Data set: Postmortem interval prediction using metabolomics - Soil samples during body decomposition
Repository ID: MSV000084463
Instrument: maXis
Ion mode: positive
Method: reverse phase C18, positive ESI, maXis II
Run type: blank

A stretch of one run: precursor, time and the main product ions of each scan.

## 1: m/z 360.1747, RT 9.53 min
161.117 (11), 163.073 (100), 164.058 (7), 164.076 (25), 190.861 (6), 190.896 (10), 227.151 (7), 281.112 (7)
301.185 (5), 317.189 (8), 343.146 (6)

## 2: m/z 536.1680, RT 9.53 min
149.027 (17), 281.054 (39), 283.279 (29), 297.084 (22), 299.065 (100), 300.068 (34), 301.063 (24), 503.100 (31)
504.114 (39), 505.089 (21), 519.103 (34), 520.135 (31), 521.128 (20), 536.168 (40)

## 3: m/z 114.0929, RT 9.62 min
96.079 (40), 114.094 (100)

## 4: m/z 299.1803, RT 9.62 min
239.128 (9), 297.111 (10), 299.178 (100)

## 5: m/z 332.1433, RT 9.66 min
149.016 (8), 149.061 (100), 150.061 (8), 160.099 (3), 226.206 (9), 232.047 (7), 253.152 (7), 265.141 (7)
285.797 (4), 289.143 (10), 315.102 (5), 315.128 (4), 316.106 (4)

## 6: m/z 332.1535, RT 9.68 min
105.034 (2), 143.109 (15), 149.062 (100), 150.050 (12), 151.101 (11), 162.089 (9), 245.085 (6), 314.829 (3)
314.927 (5), 315.116 (33)

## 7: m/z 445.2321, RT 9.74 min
163.051 (11), 231.051 (8), 233.088 (10), 259.059 (13), 337.107 (10), 343.155 (10), 346.154 (11), 389.152 (11)
389.181 (9), 390.159 (9), 391.242 (10), 443.295 (19), 443.335 (42), 445.231 (100)

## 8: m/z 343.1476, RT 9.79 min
105.012 (8), 105.029 (14), 157.115 (21), 163.031 (11), 163.073 (100), 164.079 (13), 219.998 (13), 284.128 (10)
341.056 (18), 341.112 (12), 341.229 (7), 343.148 (9)

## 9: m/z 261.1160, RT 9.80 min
216.120 (100), 234.105 (81), 244.133 (41)

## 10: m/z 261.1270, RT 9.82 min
130.925 (29), 171.086 (100), 190.056 (82), 216.809 (32)

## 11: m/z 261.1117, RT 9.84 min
245.088 (14), 261.115 (100)

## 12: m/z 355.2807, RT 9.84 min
190.130 (8), 355.281 (100)

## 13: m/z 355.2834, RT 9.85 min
175.110 (8), 223.051 (14), 244.072 (13), 331.331 (15), 339.310 (24), 353.256 (12), 355.284 (100)

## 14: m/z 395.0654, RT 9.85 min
195.118 (7), 197.146 (7), 249.082 (7), 337.015 (3), 337.047 (17), 337.105 (100), 338.076 (4), 338.111 (16)
379.321 (5), 393.196 (5)

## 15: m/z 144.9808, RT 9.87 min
121.966 (100), 122.962 (19), 125.962 (21), 131.945 (22), 144.984 (93)

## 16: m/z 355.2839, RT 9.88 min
222.033 (15), 315.036 (8), 335.140 (15), 339.344 (9), 353.205 (8), 355.282 (100)

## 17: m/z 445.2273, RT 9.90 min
161.052 (33), 179.050 (33), 233.060 (26), 233.087 (34), 259.018 (28), 276.879 (29), 315.097 (53), 318.002 (31)
389.159 (38), 390.157 (28), 391.291 (33), 443.247 (33), 443.302 (100), 443.351 (55)

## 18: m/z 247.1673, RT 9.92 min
80.951 (8), 106.074 (6), 124.090 (87), 125.083 (7), 166.100 (8), 231.148 (11), 247.170 (100)

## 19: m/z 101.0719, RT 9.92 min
101.073 (100), 101.142 (3), 101.155 (2), 101.352 (3), 101.505 (4)

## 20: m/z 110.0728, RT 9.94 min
110.073 (100), 110.131 (6), 110.197 (14), 110.393 (8)

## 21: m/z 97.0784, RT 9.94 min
97.078 (100)

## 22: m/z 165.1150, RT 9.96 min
87.007 (5), 121.974 (12), 124.089 (23), 125.026 (16), 125.981 (30), 144.000 (30), 149.985 (13), 150.018 (5)
165.116 (100)

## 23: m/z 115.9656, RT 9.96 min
86.943 (9), 92.932 (14), 101.967 (16), 115.966 (100)

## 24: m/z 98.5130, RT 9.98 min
87.005 (100), 87.078 (7), 90.953 (32), 96.009 (36), 97.012 (32)

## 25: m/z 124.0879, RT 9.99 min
84.964 (12), 99.953 (13), 100.959 (8), 105.939 (5), 113.963 (22), 114.972 (11), 115.935 (9), 115.966 (9)
116.088 (2), 116.973 (9), 117.970 (8), 120.982 (8), 124.087 (100)

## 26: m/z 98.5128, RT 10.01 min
87.005 (100), 96.008 (72)
